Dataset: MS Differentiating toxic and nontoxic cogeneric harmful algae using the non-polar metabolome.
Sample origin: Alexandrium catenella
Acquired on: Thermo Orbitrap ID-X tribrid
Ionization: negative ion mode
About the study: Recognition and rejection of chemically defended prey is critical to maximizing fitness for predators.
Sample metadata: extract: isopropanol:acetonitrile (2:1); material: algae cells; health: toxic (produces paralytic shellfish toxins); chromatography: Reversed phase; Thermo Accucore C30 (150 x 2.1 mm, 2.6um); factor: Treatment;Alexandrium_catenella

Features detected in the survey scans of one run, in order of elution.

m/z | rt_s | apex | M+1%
863.499 | 190 | 3.0e5 | 57
680.511 | 190 | 2.5e5 | 40
711.505 | 190 | 2.1e5 | 44
950.529 | 190 | 2.0e5 | 84
881.470 | 190 | 1.8e5 | 52
639.382 | 190 | 1.7e5 | 41
985.518 | 190 | 1.6e5 | 69
1009.588 | 190 | 1.5e5 | 75
1577.959 | 190 | 1.3e5 | -
159.975 | 190 | 1.3e5 | -
686.477 | 190 | 1.2e5 | -
417.000 | 190 | 9.9e4 | -
483.009 | 190 | 9.2e4 | -
598.432 | 190 | 9.1e4 | -
505.011 | 190 | 9.0e4 | -
435.007 | 190 | 8.2e4 | -
635.464 | 191 | 3.6e5 | 30
955.564 | 191 | 3.1e5 | 69
595.411 | 191 | 2.9e5 | 49
1527.943 | 191 | 2.2e5 | -
485.433 | 191 | 1.8e5 | 32
293.176 | 191 | 1.8e5 | -
231.932 | 191 | 1.4e5 | -
345.104 | 191 | 1.3e5 | -
1117.617 | 191 | 1.2e5 | 87
577.483 | 191 | 1.1e5 | -
791.495 | 191 | 9.8e4 | -
597.427 | 191 | 8.4e4 | -
401.005 | 191 | 8.3e4 | -
615.044 | 191 | 8.2e4 | -
1143.633 | 192 | 5.5e5 | 51
574.451 | 192 | 2.6e5 | 40
807.482 | 192 | 2.1e5 | 30
1535.981 | 192 | 1.4e5 | -
858.574 | 192 | 1.4e5 | -
887.531 | 192 | 1.3e5 | -
666.495 | 192 | 1.3e5 | -
519.027 | 192 | 1.1e5 | -
732.460 | 192 | 9.6e4 | -
595.022 | 192 | 9.4e4 | -
583.038 | 192 | 9.1e4 | -
1020.656 | 192 | 9.0e4 | 78
368.999 | 192 | 8.9e4 | -
349.012 | 192 | 8.8e4 | -
531.027 | 192 | 8.6e4 | -
1412.902 | 192 | 8.5e4 | -
242.987 | 192 | 8.5e4 | -
885.499 | 192 | 3.6e5 | 54
1635.064 | 192 | 2.9e5 | 98
239.060 | 192 | 1.7e5 | -
874.606 | 192 | 8.3e4 | -
337.029 | 192 | 8.2e4 | -
1689.109 | 193 | 2.4e5 | 115
789.492 | 193 | 1.1e5 | -
1522.011 | 193 | 1.0e5 | -
351.008 | 193 | 9.9e4 | -
1030.573 | 193 | 9.4e4 | 58
906.567 | 194 | 4.7e5 | 59
1065.271 | 194 | 2.5e5 | 36
856.562 | 194 | 1.4e5 | 72
856.573 | 194 | 1.1e5 | -
685.443 | 194 | 9.1e4 | -
459.327 | 194 | 1.8e5 | 47
837.516 | 194 | 1.8e5 | 58
565.520 | 194 | 1.1e5 | -
1803.162 | 194 | 9.2e4 | 100
772.558 | 195 | 1.8e5 | 43
1490.075 | 195 | 1.6e5 | 117
505.333 | 195 | 1.1e5 | -
833.553 | 195 | 1.2e5 | 77
644.474 | 196 | 5.2e5 | 39
1390.043 | 196 | 3.1e5 | 75
625.516 | 196 | 2.9e5 | 48
1704.133 | 196 | 8.4e4 | -
411.384 | 197 | 1.1e5 | -
743.510 | 197 | 9.3e4 | -
772.491 | 197 | 1.4e5 | -
621.487 | 197 | 1.0e5 | -
756.541 | 198 | 2.7e5 | 68
609.427 | 198 | 8.4e4 | -
1466.974 | 198 | 8.2e4 | -
756.527 | 198 | 1.5e5 | -
823.244 | 198 | 1.4e5 | -
809.963 | 198 | 1.4e5 | -
760.558 | 198 | 1.1e5 | -
1488.099 | 198 | 8.6e4 | -
790.548 | 199 | 3.9e5 | 51
1561.049 | 199 | 1.8e5 | 69
757.528 | 199 | 1.4e5 | 32
803.544 | 199 | 1.9e5 | 47
1656.118 | 199 | 1.5e5 | 112
549.433 | 200 | 2.2e5 | 43
623.464 | 200 | 1.8e5 | 32
423.007 | 200 | 1.1e5 | -
695.434 | 200 | 9.5e4 | -
1694.127 | 200 | 9.4e4 | 151
646.490 | 201 | 4.2e5 | 35
843.527 | 201 | 4.0e5 | 58
985.519 | 201 | 1.5e5 | 63
391.001 | 201 | 1.4e5 | -
849.549 | 201 | 1.1e5 | -
930.542 | 201 | 1.0e5 | 64
767.495 | 202 | 4.5e5 | 47
625.422 | 202 | 3.6e5 | 38
455.014 | 202 | 1.1e5 | -
337.029 | 202 | 8.9e4 | -
1559.067 | 202 | 1.8e5 | 102
510.398 | 202 | 1.5e5 | -
259.002 | 202 | 1.1e5 | -
860.590 | 202 | 8.6e4 | -
353.004 | 202 | 8.3e4 | -
667.479 | 203 | 3.0e5 | 49
192.989 | 203 | 1.5e5 | -
1095.632 | 203 | 1.0e5 | -
351.008 | 203 | 9.3e4 | -
401.005 | 203 | 8.9e4 | -
1001.514 | 203 | 3.5e5 | 75
822.529 | 203 | 2.1e5 | -
718.466 | 203 | 1.9e5 | -
643.479 | 203 | 1.6e5 | -
724.573 | 203 | 1.6e5 | -
734.498 | 203 | 1.5e5 | -
1576.010 | 203 | 1.1e5 | 128
551.033 | 203 | 1.1e5 | -
268.986 | 203 | 9.7e4 | -
1445.753 | 203 | 8.7e4 | -
451.039 | 203 | 8.4e4 | -
1183.909 | 204 | 4.5e5 | 77
855.488 | 204 | 4.2e5 | 61
568.494 | 204 | 1.8e5 | 37
831.538 | 204 | 1.2e5 | 51
553.390 | 204 | 1.0e5 | -
440.998 | 204 | 8.6e4 | -
1016.551 | 204 | 8.4e4 | 71
651.484 | 204 | 4.2e5 | 39
458.397 | 204 | 3.8e5 | 32
687.469 | 204 | 3.8e5 | 48
847.569 | 204 | 2.0e5 | 48
156.981 | 204 | 1.6e5 | -
291.008 | 204 | 1.5e5 | -
798.574 | 204 | 1.5e5 | 50
993.664 | 204 | 1.4e5 | 59
579.416 | 204 | 1.3e5 | -
323.013 | 204 | 1.2e5 | -
861.586 | 204 | 1.1e5 | -
641.418 | 204 | 1.1e5 | -
226.995 | 204 | 1.0e5 | -
731.464 | 204 | 8.8e4 | -
230.986 | 204 | 8.5e4 | -
580.420 | 204 | 8.3e4 | -
509.395 | 205 | 5.3e5 | -
949.535 | 205 | 4.4e5 | 49
159.975 | 205 | 3.6e5 | -
1006.578 | 205 | 3.0e5 | 57
1009.587 | 205 | 1.8e5 | 72
419.032 | 205 | 1.5e5 | -
1624.052 | 205 | 1.5e5 | 63
824.590 | 205 | 1.4e5 | 40
405.017 | 205 | 1.4e5 | -
241.011 | 205 | 1.2e5 | -
437.023 | 205 | 1.2e5 | -
871.520 | 205 | 1.1e5 | -
623.435 | 205 | 1.0e5 | -
913.580 | 205 | 9.9e4 | -
794.542 | 205 | 9.4e4 | -
573.419 | 205 | 9.4e4 | -
971.553 | 205 | 9.2e4 | -
333.018 | 205 | 9.0e4 | -
273.017 | 205 | 8.9e4 | -
209.004 | 205 | 8.8e4 | -
583.038 | 205 | 8.4e4 | -
250.995 | 205 | 8.3e4 | -
1283.702 | 205 | 5.5e5 | 74
792.563 | 205 | 4.9e5 | 58
654.487 | 205 | 2.3e5 | -
778.493 | 205 | 1.9e5 | -
533.389 | 205 | 1.7e5 | -
732.503 | 205 | 1.3e5 | -
614.446 | 205 | 1.3e5 | -
345.104 | 205 | 1.2e5 | -
276.992 | 205 | 1.0e5 | -
725.500 | 205 | 9.6e4 | -
795.467 | 205 | 9.0e4 | -
305.023 | 205 | 8.8e4 | -
1049.567 | 205 | 8.6e4 | -
595.505 | 206 | 3.6e5 | 41
507.479 | 206 | 2.4e5 | -
822.537 | 206 | 1.9e5 | -
355.019 | 206 | 1.3e5 | -
956.596 | 206 | 1.2e5 | -
244.986 | 206 | 8.5e4 | -
813.516 | 207 | 5.3e5 | 39
792.527 | 207 | 1.9e5 | -
769.562 | 207 | 1.4e5 | -
878.600 | 207 | 1.4e5 | 65
1193.718 | 207 | 1.3e5 | 89
399.010 | 207 | 9.7e4 | -
300.992 | 207 | 9.4e4 | -
821.554 | 207 | 3.5e5 | 54
1079.287 | 207 | 1.2e5 | -
